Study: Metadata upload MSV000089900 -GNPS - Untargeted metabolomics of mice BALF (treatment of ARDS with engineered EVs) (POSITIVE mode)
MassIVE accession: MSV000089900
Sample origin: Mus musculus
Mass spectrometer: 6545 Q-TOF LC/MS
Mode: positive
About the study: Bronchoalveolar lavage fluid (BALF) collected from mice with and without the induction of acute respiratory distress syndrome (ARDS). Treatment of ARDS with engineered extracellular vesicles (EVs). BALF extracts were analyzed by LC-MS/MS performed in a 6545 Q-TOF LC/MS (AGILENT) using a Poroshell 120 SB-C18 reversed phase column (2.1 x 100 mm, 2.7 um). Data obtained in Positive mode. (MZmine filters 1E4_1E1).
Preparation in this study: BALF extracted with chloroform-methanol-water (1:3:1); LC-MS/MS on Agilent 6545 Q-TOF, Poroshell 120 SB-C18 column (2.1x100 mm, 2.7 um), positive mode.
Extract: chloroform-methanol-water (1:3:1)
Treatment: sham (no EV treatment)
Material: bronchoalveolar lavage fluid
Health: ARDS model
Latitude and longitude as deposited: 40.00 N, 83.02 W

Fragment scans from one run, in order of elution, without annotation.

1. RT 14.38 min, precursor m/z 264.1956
- MAJOR (above 10% of base peak): 264.1941
- MINOR (below 10%): 94.0349 / 222.9659 / 231.9479 / 231.9708 / 232.0008 / 232.9809 / 233.1156 / 233.1461 / 246.2180 / 248.0641

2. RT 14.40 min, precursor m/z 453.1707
- MAJOR (above 10% of base peak): 242.2839 / 453.1691
- MINOR (below 10%): 57.0704 / 184.0726 / 201.0379 / 214.2506 / 218.0420 / 221.1396 / 222.0441 / 292.9504 / 294.1478 / 356.8873 / 358.0155 / 386.1303

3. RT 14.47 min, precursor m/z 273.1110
- MAJOR (above 10% of base peak): 100.0722 / 114.9703 / 120.9970 / 122.9827 / 127.0172 / 181.0263 / 195.9436 / 196.9390 / 199.1018 / 201.1091 / 205.1599 / 209.8788 / 215.1770 / 222.1550

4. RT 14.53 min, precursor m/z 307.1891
- MAJOR (above 10% of base peak): 59.0493 / 84.9595 / 140.9152 / 150.9659 / 160.9899 / 220.1803 / 245.1486 / 251.0219 / 307.1881
- MINOR (below 10%): 90.9729 / 95.0817 / 175.1126 / 243.9368 / 274.8995

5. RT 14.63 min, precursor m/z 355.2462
- MAJOR (above 10% of base peak): 108.0858 / 165.1297 / 209.1551 / 275.2336 / 292.0540 / 305.1090 / 320.8647 / 355.2455
- MINOR (below 10%): 71.0500 / 137.0449 / 161.1297 / 191.0103 / 312.2179 / 323.1835

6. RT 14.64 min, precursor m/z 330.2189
- MAJOR (above 10% of base peak): 95.0866 / 125.0945 / 127.1098 / 133.1033 / 147.1199 / 155.1034 / 177.1603 / 183.0902 / 189.1621 / 211.0872 / 253.1348 / 276.1968 / 280.9367 / 285.1642

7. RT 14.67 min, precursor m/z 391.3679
- MAJOR (above 10% of base peak): 86.0956 / 108.0780 / 149.0243 / 303.2190 / 304.2162 / 331.1936 / 391.3692
- MINOR (below 10%): 71.0828 / 109.1042 / 135.0779 / 181.0817 / 327.2290 / 340.8673 / 342.9000

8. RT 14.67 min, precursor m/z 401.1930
- MAJOR (above 10% of base peak): 81.0191 / 94.0274 / 108.0415 / 122.0570 / 164.1052 / 204.0137 / 221.1752 / 236.1650 / 285.1376 / 401.1915
- MINOR (below 10%): 86.0953 / 136.0743 / 150.0877 / 178.1229

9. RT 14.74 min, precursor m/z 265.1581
- MAJOR (above 10% of base peak): 56.9656 / 84.9588 / 109.1005 / 139.0416 / 153.0209 / 158.8946 / 174.9684 / 200.9341 / 201.8827 / 209.1131 / 218.9436 / 232.9545 / 247.0582 / 247.1400

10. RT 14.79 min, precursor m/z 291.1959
- MAJOR (above 10% of base peak): 68.9809 / 85.0997 / 88.0740 / 141.1235 / 153.1288 / 164.8704 / 175.1100 / 178.9602 / 227.1154 / 240.9210 / 242.2502 / 243.2511 / 255.1784 / 291.1965

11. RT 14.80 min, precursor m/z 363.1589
- MAJOR (above 10% of base peak): 225.1811 / 252.9358 / 363.1571
- MINOR (below 10%): 153.1236 / 166.0328 / 228.9313 / 234.9691 / 249.1840 / 263.0341 / 270.8915 / 316.9297 / 331.1866 / 346.1809 / 354.2766

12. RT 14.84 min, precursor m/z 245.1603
- MAJOR (above 10% of base peak): 137.1187 / 181.1082 / 199.1202 / 213.1339
- MINOR (below 10%): 67.0543 / 81.0559 / 84.9599 / 109.0856 / 109.1003 / 126.1001 / 127.0944 / 136.1239 / 137.0039 / 217.1203

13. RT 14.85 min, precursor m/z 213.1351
- MAJOR (above 10% of base peak): 58.0732 / 81.0556 / 96.9951 / 97.0978 / 109.0864 / 123.0289 / 137.1170 / 178.1575 / 181.1073 / 183.0102 / 197.0876
- MINOR (below 10%): 70.9791 / 124.0538 / 129.0683

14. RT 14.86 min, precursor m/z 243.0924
- MAJOR (above 10% of base peak): 84.9593 / 93.0695 / 167.0546 / 183.1162 / 197.0854 / 197.1024 / 208.1013
- MINOR (below 10%): 95.0850 / 97.0352 / 105.0562 / 111.1163 / 143.1064 / 198.9398 / 213.2002

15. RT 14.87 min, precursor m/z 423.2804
- MAJOR (above 10% of base peak): 197.0846 / 297.1747 / 323.1891 / 423.2856
- MINOR (below 10%): 59.0488 / 145.1001 / 185.1160 / 227.1250 / 261.1828 / 307.1860 / 349.2047 / 360.2861 / 363.2140 / 405.2663

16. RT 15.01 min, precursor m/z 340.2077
- MAJOR (above 10% of base peak): 340.2068
- MINOR (below 10%): 149.1506 / 211.0999 / 277.1630 / 278.1630 / 290.9917 / 291.0952 / 292.9452 / 295.1540 / 295.2502 / 308.1862 / 321.1991 / 323.2341 / 330.7234

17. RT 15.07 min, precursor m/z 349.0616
- MAJOR (above 10% of base peak): 75.0433 / 105.0303 / 129.0966 / 147.0801 / 193.0448 / 249.1902 / 281.1573 / 284.0982 / 287.1300 / 332.2206 / 349.0564
- MINOR (below 10%): 75.0560 / 299.1501 / 332.2602

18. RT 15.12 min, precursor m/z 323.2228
- MAJOR (above 10% of base peak): 323.2192
- MINOR (below 10%): 182.1302 / 218.1828 / 225.1842 / 249.1329 / 290.8670 / 290.9075 / 290.9245 / 290.9829 / 291.1083 / 291.1707 / 291.1919 / 305.1153 / 307.0656

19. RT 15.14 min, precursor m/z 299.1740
- MAJOR (above 10% of base peak): 183.0908 / 210.0780 / 211.0868 / 253.1348
- MINOR (below 10%): 92.0489 / 130.0174 / 141.1257 / 155.0632 / 181.0725 / 211.1261 / 225.1367 / 229.1007 / 268.2617 / 299.1768

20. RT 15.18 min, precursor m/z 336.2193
- MAJOR (above 10% of base peak): 336.2214
- MINOR (below 10%): 163.1344 / 261.1091 / 301.2126 / 304.0563 / 304.0763 / 304.1053 / 305.1334 / 318.8967 / 319.2518 / 320.0141 / 328.6905

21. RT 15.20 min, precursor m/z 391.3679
- MAJOR (above 10% of base peak): 71.0837 / 279.2187 / 303.2166 / 391.3662
- MINOR (below 10%): 57.0693 / 71.0730 / 86.0971 / 143.0841 / 149.0274 / 163.0121 / 181.0264 / 231.0610 / 303.1895 / 305.2271

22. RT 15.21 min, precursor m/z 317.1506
- MAJOR (above 10% of base peak): 57.0677 / 69.0716 / 72.0883 / 81.0720 / 102.0899 / 137.0203 / 148.1214 / 181.1575 / 238.9552 / 246.1020 / 261.1103 / 273.1442 / 284.9601 / 285.1419

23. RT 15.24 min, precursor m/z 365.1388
- MAJOR (above 10% of base peak): 365.1359
- MINOR (below 10%): 151.0968 / 152.1019 / 301.1626 / 302.3022 / 302.9135 / 332.8893 / 333.0079 / 333.1950 / 334.1945 / 348.3177

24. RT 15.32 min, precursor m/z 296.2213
- MAJOR (above 10% of base peak): 296.2222
- MINOR (below 10%): 107.0462 / 151.1093 / 167.0741 / 209.9944 / 263.9766 / 264.8750 / 264.9202 / 265.1633 / 278.2408

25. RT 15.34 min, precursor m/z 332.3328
- MAJOR (above 10% of base peak): 91.0549 / 240.2695 / 332.3351
- MINOR (below 10%): 58.0655 / 91.1010

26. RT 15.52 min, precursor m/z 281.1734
- MAJOR (above 10% of base peak): 59.0321 / 121.0985 / 159.1034 / 207.1717 / 217.9465 / 235.1008 / 249.1488 / 281.1751
- MINOR (below 10%): 59.0614 / 235.1712

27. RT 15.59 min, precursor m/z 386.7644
- MAJOR (above 10% of base peak): 86.0958 / 295.1964 / 296.1998
- MINOR (below 10%): 95.0844 / 125.0041 / 181.0284 / 184.0679 / 222.0175 / 224.1036 / 252.1614 / 258.1382 / 293.1776 / 294.1816 / 323.2257

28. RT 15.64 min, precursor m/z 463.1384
- MAJOR (above 10% of base peak): 86.0955 / 178.1102 / 185.1117 / 204.0821 / 231.0973 / 233.0889 / 304.1566 / 329.9930 / 336.9090 / 395.2219 / 403.2459 / 431.2368 / 431.3486 / 463.1408

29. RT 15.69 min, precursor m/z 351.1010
- MAJOR (above 10% of base peak): 83.0853 / 151.1476 / 169.9866 / 188.9176 / 192.9892 / 194.9499 / 240.2690 / 243.0307 / 245.0466 / 249.1858 / 262.2516 / 277.0815 / 280.1837 / 333.2422

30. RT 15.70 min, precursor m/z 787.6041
- MAJOR (above 10% of base peak): 184.0734 / 185.0781 / 335.1269
- MINOR (below 10%): 80.9482 / 120.9691 / 146.9795 / 269.0290 / 336.1279 / 475.4575 / 479.3263 / 502.3313 / 573.4786 / 756.5451 / 787.6044

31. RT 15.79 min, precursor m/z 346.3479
- MAJOR (above 10% of base peak): 91.0536 / 216.9994 / 235.0099 / 254.2838 / 346.3471
- MINOR (below 10%): 58.0652 / 149.0531 / 217.0496 / 218.1959 / 261.0459 / 291.0720 / 298.3053 / 328.9114 / 344.7462

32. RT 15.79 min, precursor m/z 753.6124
- MAJOR (above 10% of base peak): 301.1417 / 475.4602 / 695.4630
- MINOR (below 10%): 73.0301 / 86.0946 / 146.9790 / 284.1295 / 478.3335 / 549.4870 / 571.4689 / 597.9321 / 625.4316 / 694.4514 / 694.5099

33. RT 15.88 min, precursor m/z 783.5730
- MAJOR (above 10% of base peak): 146.9821 / 184.0742 / 185.0754 / 600.5017 / 723.4952 / 724.4952 / 783.5698
- MINOR (below 10%): 87.0940 / 177.1284 / 545.3866 / 578.5305 / 599.5082 / 654.3646 / 724.5812

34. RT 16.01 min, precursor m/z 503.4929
- MAJOR (above 10% of base peak): 503.4945
- MINOR (below 10%): 70.0708 / 108.0799 / 140.1412 / 199.1413 / 321.2132 / 382.0123 / 416.7525 / 419.2568 / 421.1584 / 439.3519 / 447.8193 / 481.9247 / 487.5764

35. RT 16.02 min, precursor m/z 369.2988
- MAJOR (above 10% of base peak): 130.1602 / 369.2992
- MINOR (below 10%): 57.0705 / 67.0534 / 71.0846 / 135.1144 / 141.1240 / 164.1540 / 214.2541 / 273.9984 / 291.1798 / 303.2166 / 333.2371 / 337.2799

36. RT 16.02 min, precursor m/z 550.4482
- MAJOR (above 10% of base peak): 89.0593 / 107.0505 / 149.0599 / 256.2665 / 550.4491
- MINOR (below 10%): 88.1107 / 120.9672 / 150.0658 / 176.1443 / 259.1735 / 295.1935 / 301.1384 / 321.2075 / 344.1980

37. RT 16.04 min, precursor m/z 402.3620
- MAJOR (above 10% of base peak): 283.2640 / 402.3621
- MINOR (below 10%): 85.1020 / 86.0935 / 97.0608 / 115.0586 / 133.9702 / 146.9823 / 150.0946 / 280.2794 / 295.1962 / 296.1959 / 327.2162 / 328.2224

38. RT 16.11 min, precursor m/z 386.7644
- MAJOR (above 10% of base peak): 86.0965 / 293.1776 / 295.1963 / 296.1961
- MINOR (below 10%): 70.0651 / 71.0859 / 81.0711 / 99.0623 / 99.1148 / 100.1187 / 104.0526 / 163.0180 / 259.1425 / 294.1855

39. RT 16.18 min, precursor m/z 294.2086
- MAJOR (above 10% of base peak): 95.0192 / 108.0536 / 150.0286 / 203.0348 / 258.0274
- MINOR (below 10%): 95.0537 / 141.1297

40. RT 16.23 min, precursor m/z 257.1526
- MAJOR (above 10% of base peak): 57.0683 / 80.9452 / 95.0847 / 98.9730 / 114.1263 / 179.1778 / 192.9445 / 193.9710 / 230.1178

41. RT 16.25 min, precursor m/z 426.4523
- MAJOR (above 10% of base peak): 426.4509
- MINOR (below 10%): 57.0704 / 347.3045 / 356.8250 / 394.8990 / 395.1413

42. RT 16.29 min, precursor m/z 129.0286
- MAJOR (above 10% of base peak): 97.0028 / 100.9307 / 129.0298
- MINOR (below 10%): 84.9585 / 101.0101 / 109.0237

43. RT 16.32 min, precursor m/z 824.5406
- MAJOR (above 10% of base peak): 824.5416
- MINOR (below 10%): 397.4173 / 696.9897 / 697.4796 / 737.4521 / 756.5475 / 756.5757 / 778.4845 / 804.6591 / 820.2482

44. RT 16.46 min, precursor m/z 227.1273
- MAJOR (above 10% of base peak): 77.0396 / 84.9576 / 89.0597 / 93.0715 / 97.0995 / 121.0661 / 125.0972 / 133.0850 / 147.0813 / 165.0901 / 185.9533 / 198.0288
- MINOR (below 10%): 85.9622 / 167.0177

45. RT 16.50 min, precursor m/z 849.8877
- MAJOR (above 10% of base peak): 397.4158 / 425.4478 / 426.4541 / 453.4790 / 781.5532 / 782.5682
- MINOR (below 10%): 146.9835 / 186.2230 / 398.4116 / 598.4875 / 599.4966 / 626.5129 / 722.4788 / 723.4836

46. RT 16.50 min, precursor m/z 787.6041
- MAJOR (above 10% of base peak): 184.0737 / 185.0788 / 787.6039
- MINOR (below 10%): 86.0979 / 87.1011 / 146.9803 / 362.2423 / 363.2380 / 478.3266 / 520.2963 / 573.4843 / 651.6568 / 670.4572 / 756.5508

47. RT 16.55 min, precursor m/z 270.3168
- MAJOR (above 10% of base peak): 57.0696 / 71.0855 / 85.1011 / 270.3183
- MINOR (below 10%): 69.0707 / 83.0831 / 113.1302 / 134.9997 / 167.0737 / 206.9147 / 235.1498

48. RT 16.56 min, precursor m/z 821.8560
- MAJOR (above 10% of base peak): 397.4172 / 425.4480 / 754.5389
- MINOR (below 10%): 57.0693 / 69.0705 / 71.0486 / 86.0971 / 184.0755 / 186.2236 / 242.0926 / 398.4170 / 502.3351 / 527.7667 / 695.4616

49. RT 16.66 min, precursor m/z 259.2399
- MAJOR (above 10% of base peak): 57.0691 / 71.0871 / 74.0621 / 85.1040 / 91.0507 / 101.0578 / 167.0182 / 198.2233 / 228.2331 / 231.2534
- MINOR (below 10%): 80.9462 / 149.1169 / 197.0272 / 240.1713

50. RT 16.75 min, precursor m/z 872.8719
- MAJOR (above 10% of base peak): 420.4049 / 447.4304 / 448.4346
- MINOR (below 10%): 86.0976 / 208.2182 / 323.0111 / 419.3944 / 449.4370 / 475.4559 / 476.4650 / 696.4645 / 758.5510 / 804.5529 / 867.9171

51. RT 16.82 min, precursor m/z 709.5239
- MAJOR (above 10% of base peak): 80.0544 / 102.0668 / 117.0904 / 127.0039 / 165.0893 / 184.0751 / 185.0759 / 186.0776 / 450.2501 / 496.2722 / 551.3298 / 552.3300 / 608.3976 / 664.4624

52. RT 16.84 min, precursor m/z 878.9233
- MAJOR (above 10% of base peak): 184.0726 / 425.4481 / 426.4480 / 453.4805 / 454.4819 / 481.5111
- MINOR (below 10%): 124.0778 / 186.2205 / 229.2240 / 482.5131 / 547.4768 / 623.8698 / 643.6442 / 780.5510

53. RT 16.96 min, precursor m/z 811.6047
- MAJOR (above 10% of base peak): 184.0741 / 185.0761 / 811.6064
- MINOR (below 10%): 86.0975 / 89.0572 / 101.0552 / 104.1055 / 525.3730 / 552.5023 / 597.4796 / 628.5255 / 682.8817 / 721.4639 / 743.2616

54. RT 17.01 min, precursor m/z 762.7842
- MAJOR (above 10% of base peak): 184.0740 / 185.0780 / 186.0783 / 425.4484
- MINOR (below 10%): 60.0808 / 86.0969 / 137.1304 / 145.9980 / 146.9843 / 214.2513 / 426.4517 / 569.5262 / 576.3917 / 577.5256

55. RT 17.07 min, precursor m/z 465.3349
- MAJOR (above 10% of base peak): 211.1523 / 225.0575 / 227.0261 / 256.2637 / 353.8647 / 375.8547 / 391.2684 / 397.4101 / 427.1899 / 433.3857 / 462.8910
- MINOR (below 10%): 351.9812 / 387.2538

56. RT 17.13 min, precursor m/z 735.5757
- MAJOR (above 10% of base peak): 184.0742 / 185.0775 / 735.5764
- MINOR (below 10%): 86.0965 / 125.0018 / 184.1375

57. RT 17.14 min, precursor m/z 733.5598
- MAJOR (above 10% of base peak): 733.5590
- MINOR (below 10%): 184.0733 / 419.3600 / 449.3579 / 449.4992 / 450.0338

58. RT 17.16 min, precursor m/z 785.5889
- MAJOR (above 10% of base peak): 785.5868
- MINOR (below 10%): 71.0730 / 184.0737 / 185.0793 / 186.0751 / 360.3208 / 448.4284 / 449.3611 / 456.8786 / 645.4009 / 753.8051 / 779.5726 / 779.6293 / 783.5641

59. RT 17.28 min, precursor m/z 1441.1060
- MAJOR (above 10% of base peak): 184.0744 / 706.5402 / 707.5386 / 734.5696 / 735.5735 / 1441.1030
- MINOR (below 10%): 86.0971 / 104.1063 / 125.0004 / 185.0772 / 734.6312 / 748.5756 / 1013.9986 / 1299.8945

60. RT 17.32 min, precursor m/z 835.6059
- MAJOR (above 10% of base peak): 184.0740 / 185.0777 / 835.6058
- MINOR (below 10%): 86.0994 / 93.0728 / 341.0128 / 403.1483 / 405.1868 / 426.1541 / 486.1638 / 539.2897 / 568.3305 / 668.7169 / 727.0415

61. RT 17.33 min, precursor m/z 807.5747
- MAJOR (above 10% of base peak): 184.0744 / 185.0763 / 807.5722
- MINOR (below 10%): 98.9873 / 184.1391 / 598.5005 / 749.5236

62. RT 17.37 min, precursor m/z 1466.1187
- MAJOR (above 10% of base peak): 184.0745 / 706.5388 / 732.5515 / 734.5698 / 1466.1157
- MINOR (below 10%): 86.0965 / 551.5070 / 707.5350 / 708.5339 / 731.5397 / 746.5700 / 748.5898 / 759.5698 / 760.6052

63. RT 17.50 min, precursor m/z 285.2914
- MAJOR (above 10% of base peak): 71.0834 / 74.0942 / 121.1026 / 186.2254 / 208.8800 / 285.2931
- MINOR (below 10%): 57.0703 / 121.1491 / 187.2019

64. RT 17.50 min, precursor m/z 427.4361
- MAJOR (above 10% of base peak): 395.4081 / 427.4334
- MINOR (below 10%): 71.0834 / 185.1145 / 283.2767 / 298.1839 / 315.2504 / 339.3459 / 340.3468 / 340.6544 / 366.1456 / 395.7499 / 396.2679 / 396.4038

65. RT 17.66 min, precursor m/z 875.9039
- MAJOR (above 10% of base peak): 397.4176 / 479.4961 / 480.4984
- MINOR (below 10%): 69.0674 / 186.2207 / 268.3007 / 324.9984 / 398.4185 / 453.4875 / 479.4264 / 483.3626 / 578.4503 / 808.5867 / 830.0370

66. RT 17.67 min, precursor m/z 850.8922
- MAJOR (above 10% of base peak): 397.4175 / 398.4198 / 453.4801 / 454.4836
- MINOR (below 10%): 59.0503 / 186.2198 / 399.4254 / 399.8318 / 454.9494 / 483.5139 / 585.4665 / 707.3835 / 833.7080 / 839.1296

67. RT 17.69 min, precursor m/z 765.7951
- MAJOR (above 10% of base peak): 369.3845 / 397.4165 / 478.3307
- MINOR (below 10%): 71.0859 / 130.1595 / 181.0222 / 184.0742 / 186.2235 / 419.4018 / 479.3346 / 502.3245 / 503.3307 / 504.2739 / 625.5280

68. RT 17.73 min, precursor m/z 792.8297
- MAJOR (above 10% of base peak): 397.4171 / 792.8287
- MINOR (below 10%): 186.2224 / 396.4214 / 492.7791 / 680.4250 / 756.5588

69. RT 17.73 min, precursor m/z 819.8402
- MAJOR (above 10% of base peak): 130.1603 / 184.0715 / 397.4171 / 398.4255 / 413.3909 / 421.4016 / 423.4318
- MINOR (below 10%): 55.0536 / 268.3023 / 385.3619 / 441.4286 / 478.3314 / 479.3292 / 714.4448

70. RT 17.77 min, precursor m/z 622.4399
- MAJOR (above 10% of base peak): 184.0742 / 622.4392
- MINOR (below 10%): 57.0709 / 85.0979 / 113.0976 / 124.9980 / 456.3407 / 469.3518 / 470.3572 / 478.3287 / 492.3383 / 573.4865 / 588.4707 / 616.4930

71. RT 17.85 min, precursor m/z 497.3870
- MAJOR (above 10% of base peak): 57.0703 / 99.1159 / 127.1107 / 184.0753 / 465.3918 / 497.3857
- MINOR (below 10%): 72.0776 / 89.0576 / 100.1114 / 104.1064 / 109.0982 / 183.0318 / 191.1029 / 308.8756

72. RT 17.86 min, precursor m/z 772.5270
- MAJOR (above 10% of base peak): 772.5290
- MINOR (below 10%): 184.0726 / 376.3160 / 478.3279 / 669.9861 / 707.9957 / 713.4485 / 734.5690 / 736.5765 / 740.4926 / 749.0461 / 749.6544 / 757.4539 / 757.5601

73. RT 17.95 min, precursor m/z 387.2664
- MAJOR (above 10% of base peak): 86.0963 / 295.1955 / 296.1994
- MINOR (below 10%): 71.0850 / 85.1000 / 87.1018 / 124.9992 / 163.0190 / 259.1393 / 294.1816 / 295.2644 / 297.1976 / 309.1931 / 322.2145

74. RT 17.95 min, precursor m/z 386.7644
- MAJOR (above 10% of base peak): 86.0975 / 293.1770 / 295.1964 / 296.1988
- MINOR (below 10%): 57.0718 / 71.0715 / 107.0522 / 110.1020 / 162.9464 / 163.0153 / 184.0767 / 259.1461 / 294.1804 / 354.2672

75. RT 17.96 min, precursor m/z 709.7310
- MAJOR (above 10% of base peak): 313.3215 / 709.7313
- MINOR (below 10%): 83.0460 / 186.2231 / 314.3240 / 397.4177 / 499.4059 / 564.0549 / 587.9589 / 678.8569 / 687.1680 / 707.5457 / 707.9529 / 708.0134

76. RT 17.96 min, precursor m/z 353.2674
- MAJOR (above 10% of base peak): 71.0842 / 84.9608 / 85.0983 / 95.0110 / 119.0863 / 141.0905 / 211.0997 / 239.8897 / 242.9766 / 256.8997 / 321.1422 / 321.2089 / 336.2960 / 353.2663

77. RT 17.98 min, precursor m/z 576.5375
- MAJOR (above 10% of base peak): 57.0692 / 83.0468 / 85.0656 / 111.1160 / 183.1171 / 186.2202 / 219.2123 / 221.2247 / 264.2045 / 335.2938 / 450.7657 / 478.3324 / 489.2477 / 531.3536

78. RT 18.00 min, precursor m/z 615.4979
- MAJOR (above 10% of base peak): 615.4954
- MINOR (below 10%): 113.0974 / 387.1748 / 469.3515 / 560.6770 / 592.2509 / 597.3032 / 599.2441 / 599.4442 / 599.6816 / 600.6622 / 600.9940 / 606.1687 / 613.4255

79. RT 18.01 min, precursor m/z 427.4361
- MAJOR (above 10% of base peak): 395.4070 / 427.4353
- MINOR (below 10%): 60.0565 / 113.0761 / 185.1159 / 315.2550 / 339.3445 / 374.2568 / 395.3416 / 395.9086 / 406.2026 / 409.0083 / 411.2185 / 411.7679

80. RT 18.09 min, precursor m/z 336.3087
- MAJOR (above 10% of base peak): 113.0932 / 126.0657 / 136.9214 / 169.0502 / 183.0705 / 184.0685 / 241.9448 / 258.0744 / 258.9113 / 272.9665 / 276.1570 / 304.0187 / 318.9199 / 336.3083

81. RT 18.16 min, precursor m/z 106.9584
- MAJOR (above 10% of base peak): 59.0073 / 74.9313 / 75.0020 / 77.0183 / 89.0182
- MINOR (below 10%): 60.9839 / 63.0005 / 68.9809 / 80.0486 / 82.9532 / 83.0072 / 84.9585 / 88.9556 / 96.9364

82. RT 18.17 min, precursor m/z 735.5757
- MAJOR (above 10% of base peak): 184.0736 / 185.0772 / 735.5711
- MINOR (below 10%): 60.0807 / 79.0567 / 84.0499 / 91.0518 / 243.1696 / 337.2003 / 461.9028 / 475.7672 / 544.5494 / 587.3450 / 696.7450

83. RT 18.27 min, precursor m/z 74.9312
- MAJOR (above 10% of base peak): 74.9315
- MINOR (below 10%): 62.9840

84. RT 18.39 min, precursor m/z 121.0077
- MAJOR (above 10% of base peak): 88.9534 / 93.0133 / 121.0061
- MINOR (below 10%): 59.0062 / 72.9355 / 74.0285 / 86.9509 / 88.9875 / 90.9469 / 91.0336 / 92.8993 / 103.0369 / 104.9340 / 104.9563

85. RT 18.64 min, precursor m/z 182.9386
- MAJOR (above 10% of base peak): 133.0222 / 136.9006 / 136.9321 / 150.9414 / 150.9926 / 154.9746 / 158.9427 / 164.9633 / 165.0105 / 165.0511 / 180.9125 / 182.9424
- MINOR (below 10%): 150.9643 / 151.0360

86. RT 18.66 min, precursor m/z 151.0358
- MAJOR (above 10% of base peak): 88.9989 / 103.0145 / 119.0083 / 133.0236
- MINOR (below 10%): 55.9318 / 57.0171 / 60.9893 / 73.0050 / 84.9607 / 86.9536 / 105.0059 / 118.9214 / 132.9771 / 134.9420

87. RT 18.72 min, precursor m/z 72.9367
- MAJOR (above 10% of base peak): 50.9657 / 55.0539 / 72.9381
- MINOR (below 10%): 51.0096 / 55.0680 / 55.0821 / 55.9323 / 56.9627 / 63.8138 / 66.9865

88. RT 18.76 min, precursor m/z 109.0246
- MAJOR (above 10% of base peak): 79.0138 / 84.9599 / 92.9836 / 109.0245
- MINOR (below 10%): 59.0040 / 77.0167 / 79.0482 / 83.9603 / 88.9649 / 95.0071 / 100.9326 / 101.0089 / 107.0088

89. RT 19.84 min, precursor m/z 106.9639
- MAJOR (above 10% of base peak): 59.0069 / 60.9862 / 70.9804 / 74.9305 / 75.0019 / 77.0183 / 88.9523 / 89.0180 / 97.9578
- MINOR (below 10%): 56.9419 / 56.9639 / 60.9506 / 78.9840 / 78.9989

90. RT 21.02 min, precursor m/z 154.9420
- MAJOR (above 10% of base peak): 123.0032 / 124.9660 / 136.9314 / 136.9790 / 154.9402
- MINOR (below 10%): 84.9597 / 85.9616 / 95.0101 / 108.9875 / 118.9244 / 122.9276 / 126.9321 / 137.0197 / 137.1047

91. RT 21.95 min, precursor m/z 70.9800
- MAJOR (above 10% of base peak): 53.0397 / 56.9648 / 70.9790
- MINOR (below 10%): 53.0535
